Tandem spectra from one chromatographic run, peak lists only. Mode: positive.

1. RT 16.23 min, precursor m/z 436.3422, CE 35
strong (>30%): 391.0007
medium (5-30%): 390.2191
weak (<5%): 394.8863

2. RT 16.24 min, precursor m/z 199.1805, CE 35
strong (>30%): 158.0192
medium (5-30%): 181.1510 100.0241 117.0525 153.0395
weak (<5%): 127.0828 163.1882 184.0029 121.0508

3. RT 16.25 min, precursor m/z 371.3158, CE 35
strong (>30%): 259.0847 146.9177 129.0804
medium (5-30%): 240.9857 352.9167 355.2329 330.0338 111.0768 335.3273
weak (<5%): 324.9840 365.8199 331.1689 348.1072 362.3685 354.0999 311.2208

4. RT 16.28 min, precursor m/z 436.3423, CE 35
strong (>30%): 390.9709

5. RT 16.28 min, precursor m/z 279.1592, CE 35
strong (>30%): 205.0454 237.9171
medium (5-30%): 149.1205 201.0544 166.9615 260.9351
weak (<5%): 233.2633 272.3121 247.7517 251.0370

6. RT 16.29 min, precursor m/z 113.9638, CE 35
strong (>30%): 72.9330
medium (5-30%): 87.0695 96.0628 72.0347 70.0555 86.0448 99.0422 104.8789
weak (<5%): 54.9749 91.0106 79.0019 68.0546

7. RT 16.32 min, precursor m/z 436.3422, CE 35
strong (>30%): 391.0173
medium (5-30%): 390.3645

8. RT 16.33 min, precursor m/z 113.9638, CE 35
strong (>30%): 73.0061
medium (5-30%): 85.9292 97.0733 95.9688 82.0414 71.0740
weak (<5%): 79.0545 57.9137 104.8837

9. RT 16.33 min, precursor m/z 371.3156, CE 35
strong (>30%): 259.1042 147.0621 128.9669 240.8860
medium (5-30%): 355.2312 329.9159 111.1507 352.9041 325.2204 325.9240
weak (<5%): 353.9269 331.1718 334.6995 348.9283 343.0289

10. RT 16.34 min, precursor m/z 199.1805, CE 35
strong (>30%): 157.9738
medium (5-30%): 181.0459 100.0995 117.1555 163.1895 157.1027
weak (<5%): 126.8372 176.1413

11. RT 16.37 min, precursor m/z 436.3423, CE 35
strong (>30%): 390.9689

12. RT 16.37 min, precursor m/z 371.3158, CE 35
strong (>30%): 258.9591 147.1169 129.0883 241.0963
medium (5-30%): 355.1469 111.0747 325.1011 353.1454 326.2615 362.1314
weak (<5%): 334.8550 353.8499 312.1863 329.6610 314.7229 328.0261 347.0550 347.7678 272.1691

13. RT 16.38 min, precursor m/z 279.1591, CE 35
strong (>30%): 204.8366
medium (5-30%): 149.1414 237.8871 201.0996 261.0438 167.0146
weak (<5%): 251.0285 237.2562 243.0799 221.1714 259.0343

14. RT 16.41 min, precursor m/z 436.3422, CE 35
strong (>30%): 390.9811
medium (5-30%): 390.2998

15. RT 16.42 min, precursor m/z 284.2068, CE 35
strong (>30%): 239.2253

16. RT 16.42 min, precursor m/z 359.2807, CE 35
strong (>30%): 300.3646 244.2951
medium (5-30%): 272.2563

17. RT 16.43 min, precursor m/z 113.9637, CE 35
strong (>30%): 73.0152 72.0756
medium (5-30%): 55.0548 105.0085 82.1126 70.0302 55.9377
weak (<5%): 103.1120 87.0795

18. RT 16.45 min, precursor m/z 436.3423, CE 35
strong (>30%): 390.9543

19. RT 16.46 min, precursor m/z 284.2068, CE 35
strong (>30%): 239.2050
weak (<5%): 266.0319

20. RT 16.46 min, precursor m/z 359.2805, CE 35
strong (>30%): 300.2143 244.2515
medium (5-30%): 272.2658
weak (<5%): 341.1080 317.9684

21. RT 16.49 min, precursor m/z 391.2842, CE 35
strong (>30%): 149.0617 278.9673
medium (5-30%): 166.9197
weak (<5%): 280.0399 150.1706 349.8895 373.7716

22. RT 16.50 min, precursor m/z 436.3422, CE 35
strong (>30%): 391.1317
medium (5-30%): 390.4642
weak (<5%): 417.7766

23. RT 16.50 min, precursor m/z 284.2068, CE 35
strong (>30%): 239.1128

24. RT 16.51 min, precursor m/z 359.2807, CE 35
strong (>30%): 300.2275 244.1766
medium (5-30%): 272.1334
weak (<5%): 318.0497 314.0753

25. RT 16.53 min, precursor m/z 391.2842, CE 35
strong (>30%): 149.1119 278.9603
medium (5-30%): 167.0470
weak (<5%): 149.9906 279.9893 347.1454 349.9150

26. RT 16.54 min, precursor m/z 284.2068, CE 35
strong (>30%): 239.1705

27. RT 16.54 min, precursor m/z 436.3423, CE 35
strong (>30%): 391.0631
medium (5-30%): 390.3052
weak (<5%): 417.9900

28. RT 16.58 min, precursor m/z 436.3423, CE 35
strong (>30%): 390.9306
weak (<5%): 278.9618

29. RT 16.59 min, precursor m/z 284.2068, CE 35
strong (>30%): 239.1286
weak (<5%): 266.0035 243.1758 267.1489

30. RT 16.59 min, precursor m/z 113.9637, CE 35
strong (>30%): 92.9331 73.0007 97.0047
medium (5-30%): 98.9104 96.0603 82.9950 83.9983
weak (<5%): 68.0845 105.0498

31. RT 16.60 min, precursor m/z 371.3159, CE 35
strong (>30%): 146.9899 259.2210 129.0291 240.9659
medium (5-30%): 355.2235 329.9534 111.0966 352.9227 240.3051
weak (<5%): 297.2351 308.0030 356.0286 335.8834 267.1280 299.3105 348.1334 326.2433

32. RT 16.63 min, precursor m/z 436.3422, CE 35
strong (>30%): 391.1361
weak (<5%): 417.8784

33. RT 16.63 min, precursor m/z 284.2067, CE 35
strong (>30%): 239.2262
weak (<5%): 242.9677 266.0410 248.0227

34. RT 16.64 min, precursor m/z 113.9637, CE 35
strong (>30%): 73.0698
medium (5-30%): 55.0039
weak (<5%): 70.0227 91.1236 67.9952

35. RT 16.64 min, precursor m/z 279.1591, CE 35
strong (>30%): 204.9356 149.0542
medium (5-30%): 201.0262 237.7678 261.0715 166.8791
weak (<5%): 251.1272 263.0777 261.9668

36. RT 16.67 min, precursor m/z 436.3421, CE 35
strong (>30%): 390.9583
weak (<5%): 149.1596

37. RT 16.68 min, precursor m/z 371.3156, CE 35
strong (>30%): 259.0168 147.0062 129.0108
medium (5-30%): 110.9629 355.0690 353.1388 330.2720 331.0145 311.3505
weak (<5%): 352.2686 325.0340 356.9087 349.3273 356.0847 326.3318 345.9051 343.4070

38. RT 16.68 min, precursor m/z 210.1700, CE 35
strong (>30%): 165.0291 168.9402 192.0121 194.0914 193.0576
medium (5-30%): 168.0278 187.0352 182.0679 165.9916 140.0600 175.0653
weak (<5%): 169.8622 99.0181 190.0266 166.9256 198.8576 130.1680

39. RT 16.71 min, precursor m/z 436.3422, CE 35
strong (>30%): 390.9213
weak (<5%): 394.7016

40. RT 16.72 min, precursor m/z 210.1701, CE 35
strong (>30%): 169.0364 168.0598 165.0808 194.1160 192.1211
medium (5-30%): 151.0244 193.1377 186.7815 164.0653 152.1805 76.9611 138.0521 110.1458
weak (<5%): 63.8954 175.0098 182.1985 201.0754 146.1670

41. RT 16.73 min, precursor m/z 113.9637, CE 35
strong (>30%): 73.0437 93.0057
medium (5-30%): 104.9885 96.1305 82.0745 70.0151 55.0472 86.1036
weak (<5%): 98.9681 113.9605 69.0633

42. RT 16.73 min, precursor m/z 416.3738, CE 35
strong (>30%): 370.6520 371.2786 407.0772
medium (5-30%): 258.7801 397.7414 374.7918 375.7482 399.1803 342.3005 380.9563 392.9716 186.1031 391.8550 372.1613
weak (<5%): 317.8281 380.1106 357.1683 357.7827

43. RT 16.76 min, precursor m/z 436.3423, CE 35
strong (>30%): 391.1483
medium (5-30%): 390.4150
weak (<5%): 417.8875

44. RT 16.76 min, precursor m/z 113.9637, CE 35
strong (>30%): 73.0421 101.8948 96.0992
medium (5-30%): 105.0883 97.0380 57.0887 99.0902 82.0677 84.8676
weak (<5%): 87.0930

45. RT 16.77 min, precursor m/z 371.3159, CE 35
strong (>30%): 258.9505 128.9799 147.0851
medium (5-30%): 241.0084 329.9625 240.2783 355.1912 352.9372 111.1459 329.1945 325.9066
weak (<5%): 348.3654 325.2000 334.8409 358.7376 342.7380

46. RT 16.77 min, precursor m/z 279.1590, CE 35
strong (>30%): 204.8251
medium (5-30%): 149.0801 201.1639 261.0694 166.9220 238.0747
weak (<5%): 223.1101 243.1159 221.1217 202.0243 238.9252 251.0114 219.2461

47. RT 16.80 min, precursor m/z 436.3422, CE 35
strong (>30%): 391.1863
weak (<5%): 149.1748 260.0003

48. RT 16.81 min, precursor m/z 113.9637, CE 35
strong (>30%): 73.0979 86.0546 105.0673 72.0308 95.9857
medium (5-30%): 95.0184 70.9203 69.0098 108.0406
weak (<5%): 98.9295 68.0811 83.9833

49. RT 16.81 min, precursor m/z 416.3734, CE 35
strong (>30%): 371.2355 374.8911 406.6668
medium (5-30%): 379.6514 392.7190 408.1385 237.0486 381.0439 388.2654 398.2275
weak (<5%): 175.0477 335.6987 398.9495 325.0304 318.2581 356.8984 259.0251 347.0291 283.3030

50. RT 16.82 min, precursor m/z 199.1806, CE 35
strong (>30%): 158.0219 74.0983
medium (5-30%): 100.0875 181.0893
weak (<5%): 153.0366 163.0397 184.1068 155.0350 175.9563

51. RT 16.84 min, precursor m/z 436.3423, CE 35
strong (>30%): 391.0797
medium (5-30%): 390.1270
weak (<5%): 417.9116

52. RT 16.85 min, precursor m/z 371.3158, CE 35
strong (>30%): 259.0587 146.9616 129.0757
medium (5-30%): 329.8808 111.1043 354.9923 334.8664 350.0493 324.9697
weak (<5%): 312.2533 304.7750 356.1126 341.0392 325.7166 338.6655

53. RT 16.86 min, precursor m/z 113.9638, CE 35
strong (>30%): 73.0451
medium (5-30%): 96.0254 72.0993 105.0380 99.0908 97.0094 91.0421
weak (<5%): 52.0805 103.0623 87.1231

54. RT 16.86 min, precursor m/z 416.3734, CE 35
strong (>30%): 370.9837
medium (5-30%): 374.2935 369.9438 374.9736 258.9499 372.7353 353.2360 407.3138 342.8467 356.1328 392.7189 395.9633 399.3092 354.0443
weak (<5%): 403.7761 280.7581 356.9922 269.8961 267.2133 311.8018 380.1302 359.0431

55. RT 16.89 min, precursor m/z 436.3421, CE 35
strong (>30%): 391.0595
medium (5-30%): 390.3375

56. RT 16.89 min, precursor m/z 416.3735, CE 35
strong (>30%): 371.1683
medium (5-30%): 392.7500 375.7150 374.9160 326.0576 240.7473 380.0895 400.3800 323.9088 380.9586
weak (<5%): 397.7968 357.2519 234.1740 406.7425 311.0403 398.9915 387.8634 372.3810

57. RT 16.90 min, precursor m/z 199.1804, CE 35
strong (>30%): 157.9596 74.0729
medium (5-30%): 100.0207 181.1479 117.0606
weak (<5%): 155.0982 126.9881 184.1552 141.1590

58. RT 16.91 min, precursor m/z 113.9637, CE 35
strong (>30%): 96.1247 87.0133 71.9650 70.0896 105.1308
medium (5-30%): 68.9037 97.0842 71.0587 55.9765
weak (<5%): 59.0487

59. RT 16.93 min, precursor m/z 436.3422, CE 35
strong (>30%): 391.1467
medium (5-30%): 390.4065

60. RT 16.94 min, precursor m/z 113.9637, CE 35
strong (>30%): 73.0945
medium (5-30%): 69.9543 99.0145 96.9208 104.9417
weak (<5%): 82.1139 95.9953

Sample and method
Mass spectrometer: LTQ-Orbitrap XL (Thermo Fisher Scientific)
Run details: blank or medium control
Study: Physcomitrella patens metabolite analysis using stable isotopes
